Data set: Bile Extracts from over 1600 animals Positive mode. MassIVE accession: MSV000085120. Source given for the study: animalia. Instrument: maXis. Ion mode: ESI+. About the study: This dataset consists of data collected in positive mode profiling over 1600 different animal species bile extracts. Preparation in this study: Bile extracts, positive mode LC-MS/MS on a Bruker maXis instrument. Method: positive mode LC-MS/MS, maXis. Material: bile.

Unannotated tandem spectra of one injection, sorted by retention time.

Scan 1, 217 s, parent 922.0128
- 107.0864 | 2.8
- 130.0674 | 3.4
- 159.0554 | 2.4
- 170.0622 | 2.8
- 176.0972 | 2.6
- 182.0600 | 2.9
- 211.1533 | 2.6
- 251.0710 | 3.1
- 256.1267 | 2.4
- 274.0908 | 2.8
- 289.1520 | 3.4
- 296.0653 | 2.5
- 332.1510 | 4.1
- 371.2097 | 2.9
- 374.1765 | 2.5
- 414.2571 | 2.7
- 418.2308 | 2.5
- 463.0858 | 2.4
- 465.1760 | 2.6
- 471.2440 | 2.5
- 499.2531 | 2.5
- 573.2123 | 4.5
- 746.2101 | 3.4
- 789.9601 | 3.2
- 790.0104 | 2.9
- 815.0266 | 2.6
- 922.0141 | 100.0

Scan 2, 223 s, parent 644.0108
- 184.1030 | 9.3
- 197.0689 | 6.7
- 198.1308 | 7.8
- 204.0876 | 6.5
- 226.1229 | 7.7
- 231.0991 | 9.1
- 253.1307 | 6.7
- 256.0984 | 7.8
- 273.0908 | 8.6
- 283.0975 | 8.4
- 289.1544 | 8.4
- 296.0748 | 6.6
- 301.1202 | 6.9
- 302.1100 | 10.3
- 309.1251 | 10.1
- 322.0975 | 15.6
- 324.1139 | 17.3
- 349.1039 | 7.3
- 350.1196 | 8.8
- 403.1294 | 6.8
- 413.2819 | 12.9
- 579.1989 | 25.5
- 579.2266 | 26.0
- 580.2330 | 8.4
- 581.2079 | 8.5
- 597.1946 | 6.4
- 607.1860 | 6.7
- 623.2063 | 100.0
- 624.0907 | 10.8
- 624.2086 | 57.4
- 625.1862 | 8.8
- 641.0866 | 7.7
- 641.2197 | 61.1
- 642.0858 | 9.4
- 642.1985 | 16.1
- 642.2355 | 29.6

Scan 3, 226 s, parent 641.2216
- 170.0565 | 11.3
- 172.0714 | 11.2
- 215.0847 | 7.3
- 220.0954 | 4.4
- 251.1464 | 4.8
- 255.2147 | 6.3
- 278.1580 | 5.1
- 284.1122 | 4.5
- 297.0901 | 6.5
- 301.0999 | 6.3
- 301.1217 | 8.9
- 309.1249 | 4.5
- 312.1122 | 5.8
- 315.1333 | 7.1
- 322.1031 | 7.2
- 323.0807 | 8.9
- 324.1014 | 12.8
- 325.0881 | 5.0
- 327.1309 | 6.4
- 346.1501 | 4.4
- 349.1086 | 5.2
- 351.1189 | 4.7
- 402.1195 | 5.1
- 411.1519 | 5.3
- 433.1324 | 4.5
- 464.3100 | 4.5
- 579.2217 | 29.6
- 580.0963 | 5.5
- 580.2318 | 11.9
- 581.2513 | 4.6
- 623.2111 | 100.0
- 624.1309 | 4.7
- 624.2085 | 36.9
- 625.1613 | 6.4
- 625.2117 | 8.0
- 641.2255 | 58.5

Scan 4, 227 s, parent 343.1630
- 96.0782 | 2.9
- 97.0583 | 2.8
- 135.0779 | 3.4
- 145.1004 | 3.0
- 148.0750 | 3.7
- 150.0914 | 4.3
- 164.0730 | 3.0
- 167.0766 | 3.0
- 168.1016 | 3.5
- 180.0866 | 3.8
- 196.0956 | 6.2
- 203.9513 | 3.1
- 204.0336 | 3.0
- 210.0459 | 3.8
- 215.0870 | 4.9
- 217.1775 | 2.9
- 226.0801 | 3.4
- 233.0380 | 3.1
- 238.1063 | 3.6
- 245.0634 | 3.3
- 257.1008 | 3.4
- 258.0591 | 3.8
- 262.1839 | 3.1
- 270.0246 | 2.9
- 282.1080 | 3.0
- 284.2791 | 2.7
- 297.0822 | 2.9
- 297.1605 | 6.5
- 298.1628 | 3.5
- 306.0943 | 2.7
- 315.1658 | 19.4
- 316.1752 | 5.3
- 327.0674 | 5.0
- 328.0791 | 2.9
- 341.0903 | 3.0
- 343.1600 | 100.0

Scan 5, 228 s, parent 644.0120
- 108.0800 | 9.3
- 126.0906 | 14.5
- 136.0728 | 5.1
- 150.0919 | 24.9
- 151.0940 | 2.7
- 168.1010 | 86.5
- 169.1057 | 10.1
- 178.0847 | 52.7
- 179.0911 | 7.3
- 196.0968 | 63.0
- 197.0732 | 2.4
- 197.1024 | 7.2
- 233.1653 | 7.1
- 261.1605 | 7.4
- 275.1738 | 44.1
- 276.1750 | 11.8
- 285.1567 | 4.4
- 293.1854 | 37.5
- 294.1895 | 10.5
- 303.1704 | 95.8
- 304.1757 | 20.0
- 305.1778 | 5.3
- 321.1807 | 100.0
- 322.1852 | 19.2
- 323.1833 | 7.8
- 324.1059 | 2.4
- 325.1152 | 2.5
- 343.1634 | 3.5
- 579.2172 | 3.6
- 580.2167 | 2.6
- 623.1209 | 2.5
- 623.2139 | 19.4
- 624.2198 | 8.9
- 625.2199 | 2.9
- 641.2316 | 7.9
- 642.2109 | 3.9

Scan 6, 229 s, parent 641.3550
- 150.0871 | 13.4
- 168.0999 | 40.6
- 169.0944 | 6.7
- 178.0865 | 33.5
- 196.0969 | 25.4
- 208.0614 | 8.8
- 275.1719 | 23.7
- 293.1901 | 25.9
- 296.0782 | 5.9
- 297.0844 | 7.9
- 301.1121 | 5.4
- 303.1712 | 39.9
- 304.1628 | 6.4
- 307.1360 | 5.9
- 321.1783 | 21.9
- 322.0961 | 13.5
- 322.1815 | 8.5
- 323.1056 | 6.0
- 324.1068 | 10.8
- 325.1058 | 8.3
- 327.1332 | 5.4
- 343.1657 | 6.0
- 349.1107 | 5.5
- 350.1038 | 6.7
- 369.2561 | 11.4
- 387.2641 | 8.2
- 387.2901 | 6.1
- 574.2206 | 6.5
- 579.2108 | 23.4
- 580.2292 | 9.4
- 602.1938 | 5.6
- 621.1833 | 5.5
- 623.0840 | 8.4
- 623.2091 | 100.0
- 624.2192 | 47.3
- 625.2156 | 11.6

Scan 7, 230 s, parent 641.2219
- 162.0553 | 8.1
- 172.0707 | 9.0
- 176.1498 | 6.0
- 182.0776 | 7.9
- 196.0999 | 10.6
- 197.1241 | 9.4
- 208.0570 | 8.2
- 229.1164 | 5.9
- 251.1236 | 6.0
- 252.1213 | 5.9
- 275.1036 | 6.7
- 288.0926 | 7.0
- 296.0826 | 6.6
- 297.0876 | 6.5
- 301.1147 | 8.3
- 303.1712 | 7.1
- 322.1034 | 7.0
- 323.1001 | 7.4
- 324.1068 | 11.0
- 350.1181 | 9.6
- 350.1539 | 7.0
- 366.1093 | 5.8
- 369.2584 | 20.1
- 411.1841 | 6.8
- 413.2721 | 10.1
- 540.1804 | 7.6
- 556.2278 | 6.7
- 557.1647 | 5.9
- 579.2138 | 16.8
- 581.2224 | 7.4
- 603.1979 | 6.3
- 623.0825 | 9.0
- 623.2158 | 100.0
- 624.2160 | 47.7
- 625.2195 | 8.4
- 641.2218 | 60.2

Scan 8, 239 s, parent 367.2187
- 108.0683 | 1.0
- 122.0632 | 1.2
- 126.0897 | 1.3
- 128.0911 | 1.1
- 136.0770 | 28.9
- 137.0776 | 3.8
- 164.0704 | 100.0
- 165.0732 | 5.8
- 166.0741 | 1.2
- 182.0837 | 16.6
- 183.0873 | 1.4
- 185.0835 | 1.1
- 231.0617 | 1.3
- 244.0950 | 1.2
- 245.1223 | 1.1
- 251.1170 | 1.0
- 324.1978 | 1.2
- 357.2386 | 1.1

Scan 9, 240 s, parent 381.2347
- 105.0718 | 3.2
- 108.0433 | 3.0
- 108.0716 | 3.0
- 122.1152 | 3.4
- 123.0486 | 3.3
- 124.0766 | 3.9
- 126.0932 | 6.2
- 131.0847 | 3.5
- 136.0752 | 43.9
- 137.0779 | 4.3
- 150.0889 | 35.0
- 150.1331 | 3.4
- 151.0395 | 5.5
- 151.0847 | 3.7
- 159.1097 | 4.1
- 163.0621 | 3.5
- 164.0687 | 5.8
- 166.0868 | 15.4
- 168.1064 | 4.5
- 176.0734 | 3.7
- 177.0608 | 3.0
- 178.0859 | 97.9
- 179.0897 | 11.9
- 182.0303 | 3.0
- 183.0597 | 3.5
- 196.0259 | 4.6
- 196.0970 | 100.0
- 197.0998 | 7.4
- 203.1010 | 3.9
- 207.0927 | 5.8
- 230.0932 | 4.2
- 238.1398 | 16.0
- 256.1550 | 9.8
- 274.1104 | 3.0
- 281.2273 | 7.4
- 291.1746 | 5.7

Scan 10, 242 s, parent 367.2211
- 108.0442 | 1.2
- 122.0546 | 1.2
- 126.0875 | 1.3
- 136.0748 | 28.7
- 137.0790 | 2.6
- 164.0698 | 100.0
- 165.0736 | 9.2
- 182.0797 | 13.8

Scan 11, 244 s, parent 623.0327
- 125.9897 | 3.6
- 269.9350 | 4.5
- 287.9473 | 3.6
- 289.9448 | 6.0
- 291.9404 | 4.7
- 292.9264 | 3.3
- 331.9514 | 14.8
- 333.9479 | 4.9
- 351.9608 | 9.9
- 352.9457 | 3.6
- 353.9585 | 4.8
- 373.9613 | 5.1
- 391.9731 | 4.1
- 393.9682 | 24.0
- 395.9603 | 4.3
- 413.9803 | 16.6
- 415.9746 | 11.6
- 455.9854 | 23.7
- 457.9853 | 7.6
- 475.9930 | 22.5
- 477.9894 | 41.9
- 478.9919 | 5.5
- 540.0057 | 96.6
- 541.0051 | 13.5
- 558.0142 | 32.2
- 559.0145 | 3.8
- 602.0319 | 3.6
- 623.0319 | 100.0

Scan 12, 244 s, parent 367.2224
- 108.0746 | 1.5
- 126.0902 | 2.2
- 135.0553 | 2.0
- 136.0740 | 24.5
- 137.0692 | 1.5
- 150.9765 | 1.6
- 164.0000 | 1.4
- 164.0709 | 100.0
- 165.0689 | 6.3
- 182.0818 | 14.4
- 183.0774 | 2.6
- 197.1301 | 1.4
- 198.0758 | 1.5
- 199.1240 | 2.6
- 210.0892 | 1.8
- 224.0739 | 2.7
- 227.0816 | 5.4
- 227.1199 | 8.0
- 229.0927 | 1.6
- 237.1039 | 1.4
- 240.0932 | 3.6
- 241.0964 | 7.1
- 242.0983 | 2.0
- 243.1107 | 3.4
- 255.1121 | 62.0
- 256.1149 | 1.7
- 257.1307 | 2.7
- 265.1365 | 2.2
- 266.0889 | 2.1
- 270.1089 | 1.6
- 273.1288 | 3.1
- 283.1073 | 6.9
- 301.0734 | 2.0
- 301.1157 | 6.5
- 325.1511 | 4.0
- 365.2360 | 1.7

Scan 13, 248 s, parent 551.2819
- 109.0998 | 2.6
- 131.0885 | 2.3
- 143.1084 | 2.5
- 147.1187 | 2.9
- 159.1164 | 2.5
- 161.1333 | 3.2
- 163.1467 | 2.6
- 171.1179 | 2.3
- 173.1187 | 2.3
- 173.1351 | 3.3
- 185.1194 | 3.4
- 187.1447 | 2.9
- 191.1385 | 3.2
- 199.0189 | 3.1
- 213.1595 | 2.5
- 253.1972 | 2.8
- 255.2110 | 2.4
- 257.2070 | 3.2
- 257.2230 | 3.6
- 281.2278 | 2.5
- 283.2414 | 2.7
- 321.2629 | 2.4
- 339.2709 | 8.0
- 340.2633 | 3.8
- 357.2433 | 2.8
- 375.2467 | 100.0
- 376.2523 | 18.9
- 377.2564 | 3.9
- 379.3008 | 4.8
- 397.3113 | 16.2
- 398.3261 | 4.8
- 415.3219 | 11.6
- 416.3170 | 3.2
- 417.2578 | 2.9
- 433.3304 | 6.7
- 512.3546 | 3.0

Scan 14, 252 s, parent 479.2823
- 95.0849 | 8.9
- 107.0875 | 3.7
- 133.1034 | 5.7
- 143.0826 | 3.5
- 145.1015 | 6.3
- 147.1160 | 5.2
- 157.1007 | 4.4
- 159.1030 | 3.6
- 159.1206 | 5.8
- 161.1350 | 11.3
- 171.1189 | 4.7
- 173.1317 | 5.8
- 175.1484 | 3.7
- 187.1509 | 3.4
- 189.1575 | 4.4
- 199.1496 | 9.1
- 201.1617 | 6.5
- 213.1651 | 8.5
- 214.1689 | 5.1
- 227.1782 | 3.6
- 240.1834 | 3.8
- 241.1967 | 3.6
- 253.1942 | 4.2
- 254.2027 | 4.7
- 255.2060 | 5.4
- 363.3015 | 4.1
- 381.2528 | 4.0
- 381.3120 | 10.7
- 399.3142 | 12.6
- 400.3262 | 5.5
- 461.2546 | 4.9
- 462.3114 | 4.3
- 462.3938 | 100.0
- 463.3421 | 4.7
- 463.3988 | 25.8
- 464.3924 | 5.2

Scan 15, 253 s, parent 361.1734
- 134.0566 | 2.8
- 147.0538 | 2.7
- 154.0557 | 4.0
- 155.0901 | 2.9
- 170.0976 | 4.3
- 175.1097 | 3.6
- 184.1031 | 3.3
- 196.1102 | 3.6
- 198.0728 | 3.7
- 199.1218 | 3.8
- 200.1260 | 3.9
- 211.0749 | 2.8
- 212.1019 | 12.2
- 213.0960 | 15.6
- 224.0611 | 3.1
- 225.0676 | 9.5
- 226.0212 | 3.1
- 226.0720 | 32.3
- 227.0729 | 8.1
- 227.1182 | 12.4
- 229.1035 | 11.4
- 230.1049 | 6.1
- 239.0667 | 3.1
- 240.0910 | 17.9
- 241.0953 | 100.0
- 242.0657 | 4.0
- 242.1021 | 24.3
- 255.0743 | 7.1
- 255.1146 | 41.4
- 256.1153 | 7.9
- 257.0647 | 3.2
- 257.1339 | 7.3
- 273.1130 | 2.8
- 283.1071 | 39.8
- 284.1038 | 5.0
- 285.1147 | 3.4

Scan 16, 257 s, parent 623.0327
- 247.9326 | 3.4
- 287.9475 | 4.2
- 289.9416 | 6.1
- 291.9419 | 4.3
- 329.9534 | 3.7
- 331.9534 | 10.9
- 333.9492 | 3.8
- 351.9600 | 7.1
- 352.9447 | 3.5
- 393.9673 | 20.0
- 413.9774 | 14.1
- 415.9731 | 14.1
- 455.9878 | 18.6
- 457.9827 | 5.7
- 475.9932 | 20.3
- 477.9887 | 35.5
- 478.9871 | 4.7
- 540.0061 | 100.0
- 541.0087 | 12.6
- 558.0150 | 30.7
- 559.0269 | 4.0
- 623.0320 | 93.2

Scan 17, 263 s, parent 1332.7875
- 381.3123 | 2.9
- 382.3079 | 1.0
- 399.3234 | 6.0
- 400.3296 | 1.6
- 417.3321 | 13.9
- 418.3389 | 4.6
- 435.3481 | 2.1
- 479.2805 | 9.1
- 480.2851 | 2.8
- 481.2857 | 1.2
- 497.1391 | 1.1
- 497.2925 | 100.0
- 498.1728 | 1.0
- 498.2948 | 29.9
- 499.2924 | 10.1
- 500.2943 | 1.9
- 515.3007 | 11.2
- 516.3068 | 4.1
- 517.3002 | 1.5
- 533.3141 | 47.6
- 534.3166 | 13.8
- 535.3172 | 5.6
- 949.6523 | 1.1
- 985.6713 | 4.3
- 986.6617 | 2.3
- 1065.6251 | 7.0
- 1066.6295 | 4.7
- 1067.6145 | 2.6

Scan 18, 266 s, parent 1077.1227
- 381.3116 | 6.0
- 382.3161 | 2.6
- 399.3274 | 18.5
- 400.3289 | 4.7
- 417.3317 | 35.8
- 418.3409 | 11.4
- 435.3448 | 2.9
- 439.3198 | 9.9
- 440.3239 | 3.7
- 457.2730 | 2.7
- 457.3235 | 8.4
- 461.2729 | 2.5
- 475.3329 | 7.3
- 477.2603 | 3.4
- 479.2780 | 12.5
- 480.2948 | 5.6
- 481.2791 | 2.6
- 497.2917 | 100.0
- 498.2891 | 32.8
- 499.2747 | 8.9
- 500.3030 | 2.6
- 515.3070 | 10.9
- 516.3016 | 3.8
- 517.3062 | 2.8
- 533.3145 | 20.3
- 534.3145 | 4.0
- 535.3094 | 2.9
- 537.2820 | 11.9
- 538.2907 | 4.5
- 550.3334 | 3.1
- 555.2977 | 52.6
- 556.2949 | 19.2
- 557.2922 | 5.4
- 1007.6399 | 7.2
- 1008.6583 | 7.0
- 1009.6514 | 2.8

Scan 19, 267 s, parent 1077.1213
- 381.3151 | 8.6
- 399.3224 | 13.2
- 400.3307 | 4.4
- 417.3327 | 35.7
- 418.3351 | 10.8
- 435.3421 | 3.6
- 439.3196 | 6.8
- 457.3234 | 5.3
- 458.3421 | 2.8
- 461.2740 | 4.2
- 475.3388 | 7.0
- 476.3409 | 3.3
- 479.2824 | 14.7
- 480.2853 | 6.6
- 481.2683 | 3.4
- 497.1670 | 2.9
- 497.2915 | 100.0
- 498.2985 | 27.1
- 499.2882 | 7.3
- 515.3024 | 9.7
- 516.2999 | 3.6
- 517.2585 | 2.4
- 517.3079 | 3.4
- 519.2669 | 2.5
- 533.3145 | 23.8
- 534.3199 | 5.4
- 535.3336 | 2.5
- 537.2844 | 10.0
- 538.2833 | 5.6
- 550.3369 | 4.6
- 555.2965 | 48.5
- 556.2996 | 16.2
- 557.2953 | 3.0
- 635.2520 | 3.1
- 1007.6555 | 5.4
- 1008.6470 | 5.0

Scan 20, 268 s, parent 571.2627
- 95.0832 | 3.9
- 147.1200 | 4.3
- 157.1001 | 5.2
- 165.0265 | 3.9
- 173.1398 | 8.4
- 191.0311 | 3.7
- 201.1687 | 7.1
- 253.1945 | 4.6
- 287.1993 | 4.2
- 363.3039 | 3.4
- 381.3051 | 8.6
- 417.3424 | 4.4
- 455.1855 | 4.8
- 455.2858 | 8.0
- 471.2558 | 3.7
- 473.2664 | 10.3
- 473.2990 | 14.1
- 474.3324 | 3.6
- 479.2816 | 4.5
- 489.2866 | 4.0
- 489.3266 | 3.7
- 491.2919 | 9.8
- 502.2937 | 6.4
- 513.4147 | 3.5
- 516.3689 | 6.1
- 517.2134 | 4.0
- 518.3497 | 3.6
- 535.2364 | 14.0
- 535.3641 | 4.4
- 536.2511 | 7.7
- 553.2571 | 46.6
- 553.3620 | 3.6
- 554.2585 | 15.2
- 555.2399 | 4.2
- 555.2978 | 6.4
- 571.2656 | 100.0

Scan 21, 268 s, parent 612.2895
- 131.0874 | 3.1
- 145.1025 | 2.8
- 159.1149 | 3.4
- 187.1454 | 2.8
- 241.2006 | 2.6
- 381.3168 | 9.5
- 397.3116 | 4.0
- 399.3342 | 3.8
- 415.3046 | 3.9
- 417.3360 | 2.8
- 455.2945 | 3.7
- 456.2760 | 3.9
- 473.2318 | 2.6
- 473.2896 | 6.7
- 492.3253 | 3.5
- 517.2108 | 3.0
- 535.2339 | 6.2
- 553.2512 | 27.0
- 554.2289 | 3.8
- 554.2731 | 2.6
- 555.2553 | 3.9
- 571.1024 | 5.6
- 571.2603 | 100.0
- 571.5008 | 2.6
- 572.2672 | 27.2
- 573.2357 | 8.0
- 589.2752 | 69.7
- 590.2808 | 16.8
- 591.2675 | 8.3
- 594.2792 | 3.2
- 607.1748 | 2.9
- 607.2845 | 60.4
- 608.2913 | 17.8
- 609.2845 | 5.7
- 610.2709 | 2.6
- 612.2838 | 5.1

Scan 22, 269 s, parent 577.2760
- 109.1086 | 2.6
- 142.9379 | 38.5
- 145.1019 | 2.5
- 157.0982 | 3.3
- 160.9494 | 2.2
- 163.1441 | 2.3
- 173.1293 | 2.2
- 183.0912 | 3.0
- 184.0857 | 3.2
- 190.1257 | 2.2
- 197.1245 | 2.2
- 211.1339 | 2.6
- 233.0716 | 2.3
- 238.1191 | 2.2
- 239.0742 | 2.2
- 241.1901 | 2.3
- 244.1306 | 2.3
- 253.1933 | 2.2
- 255.8218 | 2.3
- 271.2021 | 2.6
- 279.1078 | 2.6
- 301.1206 | 2.5
- 363.3018 | 5.1
- 381.3112 | 4.1
- 399.3248 | 4.1
- 423.2923 | 2.5
- 457.3309 | 3.0
- 461.3029 | 5.9
- 462.2502 | 2.4
- 475.2400 | 2.4
- 480.3849 | 2.6
- 481.3815 | 2.3
- 499.2430 | 3.0
- 553.2576 | 2.7
- 575.2960 | 3.4
- 577.2744 | 100.0

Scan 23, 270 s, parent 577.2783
- 99.0727 | 1.7
- 105.0676 | 1.8
- 111.1230 | 1.8
- 142.9030 | 2.1
- 142.9381 | 35.6
- 143.9426 | 1.7
- 151.1422 | 1.8
- 157.1333 | 1.9
- 230.2397 | 1.8
- 241.1277 | 1.7
- 257.2280 | 1.8
- 269.1714 | 1.7
- 272.2150 | 1.8
- 335.1929 | 2.8
- 353.1635 | 1.9
- 363.3056 | 3.2
- 381.3251 | 4.0
- 382.1023 | 1.8
- 382.3190 | 3.4
- 399.3279 | 3.3
- 431.2457 | 1.8
- 440.3705 | 3.3
- 457.3343 | 2.1
- 458.3395 | 2.1
- 461.2933 | 2.5
- 462.2563 | 1.7
- 480.3644 | 2.2
- 481.3214 | 1.7
- 535.2601 | 2.2
- 577.2775 | 100.0

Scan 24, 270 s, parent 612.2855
- 157.1048 | 5.2
- 191.1805 | 4.9
- 215.1366 | 4.8
- 253.1956 | 5.2
- 271.2079 | 6.8
- 343.2701 | 4.7
- 363.2814 | 6.5
- 379.2998 | 6.9
- 397.3088 | 5.2
- 398.3035 | 7.0
- 399.3123 | 10.4
- 400.3277 | 4.8
- 413.2781 | 6.5
- 473.2881 | 11.5
- 474.2723 | 5.3
- 491.2726 | 7.4
- 509.3206 | 4.6
- 535.2422 | 7.2
- 553.1964 | 10.2
- 553.2452 | 31.1
- 554.2551 | 9.5
- 571.1088 | 4.8
- 571.2590 | 100.0
- 572.1778 | 7.2
- 572.2615 | 39.2
- 573.2587 | 7.8
- 589.1661 | 5.4
- 589.2735 | 78.9
- 590.1997 | 8.0
- 590.2737 | 32.6
- 591.2550 | 5.2
- 591.2882 | 5.3
- 607.1603 | 9.7
- 607.2833 | 75.7
- 608.2784 | 17.9
- 609.2893 | 6.0

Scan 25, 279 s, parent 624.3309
- 125.9917 | 1.0
- 289.9448 | 1.6
- 290.9275 | 1.2
- 329.9583 | 1.1
- 331.9536 | 2.1
- 351.9580 | 1.6
- 393.9677 | 3.1
- 413.9742 | 2.8
- 415.9698 | 2.6
- 455.9882 | 4.0
- 457.9873 | 1.2
- 475.9927 | 4.1
- 477.9875 | 6.7
- 526.3629 | 5.2
- 527.3684 | 1.7
- 540.0067 | 16.5
- 541.0060 | 1.6
- 544.3738 | 26.3
- 545.3765 | 8.5
- 546.3793 | 1.6
- 558.0160 | 5.9
- 622.0288 | 100.0

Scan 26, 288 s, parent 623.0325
- 287.9469 | 4.2
- 289.9437 | 6.9
- 329.9553 | 4.1
- 331.9542 | 11.1
- 351.9591 | 8.3
- 353.9549 | 4.5
- 373.9660 | 4.5
- 393.9720 | 22.6
- 395.9656 | 4.5
- 413.9745 | 15.0
- 415.9744 | 13.3
- 455.9877 | 19.1
- 457.9857 | 7.1
- 475.9938 | 21.8
- 477.9899 | 37.1
- 478.9835 | 4.7
- 526.3637 | 4.5
- 540.0060 | 100.0
- 541.0097 | 13.2
- 544.3744 | 12.4
- 545.3774 | 3.9
- 558.0170 | 35.4
- 559.0217 | 4.8
- 623.0331 | 99.6

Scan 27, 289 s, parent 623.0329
- 125.9925 | 3.7
- 269.9373 | 5.1
- 287.9440 | 4.0
- 289.9417 | 6.8
- 290.9258 | 4.1
- 331.9510 | 11.1
- 333.9483 | 3.6
- 351.9578 | 9.0
- 353.9563 | 5.7
- 373.9652 | 4.0
- 391.9778 | 3.8
- 393.9707 | 22.4
- 395.9684 | 4.2
- 413.9771 | 13.4
- 415.9709 | 14.4
- 455.9855 | 18.9
- 457.9855 | 6.8
- 475.9927 | 21.2
- 477.9883 | 39.1
- 478.9865 | 4.2
- 540.0065 | 96.4
- 541.0115 | 13.5
- 544.3698 | 4.6
- 558.0186 | 34.9
- 559.0159 | 4.4
- 623.0327 | 100.0

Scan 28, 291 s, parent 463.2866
- 99.0349 | 1.6
- 109.1025 | 2.1
- 119.0794 | 1.7
- 120.0941 | 1.7
- 123.1169 | 1.5
- 133.1019 | 1.9
- 135.1188 | 2.7
- 142.9414 | 1.5
- 147.1207 | 3.1
- 149.0038 | 2.2
- 149.0249 | 2.0
- 159.1161 | 4.1
- 161.1232 | 2.0
- 163.0150 | 1.5
- 163.1594 | 2.0
- 164.1213 | 1.6
- 173.1304 | 3.6
- 187.1517 | 3.1
- 203.1788 | 2.4
- 215.1786 | 2.9
- 227.1838 | 2.4
- 241.1918 | 1.8
- 243.2156 | 2.3
- 255.2076 | 2.0
- 264.1952 | 1.9
- 301.1414 | 1.8
- 309.2610 | 1.5
- 382.1894 | 1.5
- 428.3805 | 3.3
- 443.2872 | 1.5
- 446.2391 | 2.0
- 446.3973 | 100.0
- 447.2886 | 1.5
- 447.4022 | 29.2
- 448.4041 | 4.7
- 461.2959 | 2.0

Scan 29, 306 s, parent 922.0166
- 136.0797 | 5.6
- 295.2213 | 12.4
- 296.2177 | 6.9
- 317.3124 | 6.5
- 321.2841 | 5.4
- 353.2929 | 8.4
- 356.2932 | 6.0
- 388.2588 | 5.4
- 406.2541 | 8.4
- 413.2691 | 7.0
- 414.2725 | 5.4
- 475.3374 | 6.9
- 529.2592 | 5.8
- 529.3003 | 5.6
- 551.3556 | 5.5
- 805.2731 | 7.7
- 922.0197 | 100.0

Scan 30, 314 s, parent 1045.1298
- 365.3139 | 2.8
- 383.3286 | 6.1
- 384.3341 | 2.3
- 401.2419 | 1.5
- 401.3408 | 22.8
- 402.3470 | 5.3
- 403.3434 | 1.3
- 405.3130 | 2.0
- 423.3225 | 4.5
- 441.3353 | 6.1
- 442.3419 | 2.4
- 459.3484 | 2.6
- 463.2900 | 5.8
- 464.2902 | 2.1
- 481.2976 | 100.0
- 482.2985 | 31.6
- 483.2961 | 8.4
- 484.2939 | 1.5
- 499.3066 | 7.5
- 500.3097 | 2.4
- 503.2798 | 2.9
- 517.3170 | 19.7
- 518.3232 | 6.4
- 519.3176 | 1.4
- 521.2880 | 12.6
- 522.2938 | 3.1
- 523.2958 | 2.0
- 534.3438 | 1.7
- 539.1395 | 1.2
- 539.3005 | 35.8
- 540.3039 | 11.1
- 541.3015 | 3.0
- 619.2653 | 2.2
- 975.6554 | 4.1
- 976.6685 | 4.0
- 977.6729 | 1.1
